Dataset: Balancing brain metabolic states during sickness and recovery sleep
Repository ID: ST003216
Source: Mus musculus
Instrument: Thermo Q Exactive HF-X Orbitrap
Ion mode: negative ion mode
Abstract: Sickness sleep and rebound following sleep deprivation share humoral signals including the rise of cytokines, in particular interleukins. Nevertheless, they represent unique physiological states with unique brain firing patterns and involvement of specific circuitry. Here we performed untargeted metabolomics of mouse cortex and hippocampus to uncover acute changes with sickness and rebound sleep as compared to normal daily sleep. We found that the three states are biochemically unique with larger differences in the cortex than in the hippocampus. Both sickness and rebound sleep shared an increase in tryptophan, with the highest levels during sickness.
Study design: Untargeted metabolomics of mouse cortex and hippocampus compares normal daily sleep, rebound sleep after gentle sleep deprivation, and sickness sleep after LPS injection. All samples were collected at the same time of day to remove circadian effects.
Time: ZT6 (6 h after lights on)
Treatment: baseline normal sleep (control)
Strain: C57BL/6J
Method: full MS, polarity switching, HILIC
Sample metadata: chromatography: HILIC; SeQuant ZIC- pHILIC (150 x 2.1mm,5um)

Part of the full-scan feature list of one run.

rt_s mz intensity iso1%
274 167.0536 1.4e5 -
276 138.0195 3.8e6 -
276 129.0920 2.8e6 -
276 346.1539 1.9e5 -
276 292.0621 1.7e5 -
277 85.0294 2.3e6 5
277 96.9695 1.2e6 -
277 123.0215 9.6e5 -
277 171.0428 7.1e5 -
277 76.9700 5.9e5 -
277 195.0871 3.3e5 -
277 139.0163 2.6e5 -
277 490.2133 2.1e5 -
277 415.1009 2.0e5 -
277 195.0328 1.5e5 -
278 143.1075 3.6e6 -
278 134.0491 3.0e6 -
278 278.1290 2.9e6 10
278 239.0398 2.2e6 -
278 116.9284 1.7e6 -
278 423.1849 1.4e6 16
278 128.0352 1.4e6 -
278 234.9913 8.7e5 -
278 177.0223 8.4e5 -
278 179.0559 8.2e5 6
278 103.0399 8.1e5 -
278 422.1885 7.2e5 11
278 71.0137 7.0e5 -
278 354.1397 6.9e5 -
278 271.1397 5.8e5 15
278 181.0716 4.5e5 -
278 88.0484 3.7e5 -
278 108.0453 2.4e5 -
278 160.0661 2.1e5 -
278 301.1074 1.8e5 -
278 170.0821 1.6e5 -
278 567.2437 1.5e5 -
278 198.0617 1.4e5 -
278 186.5181 1.4e5 -
279 69.0345 1.7e6 4
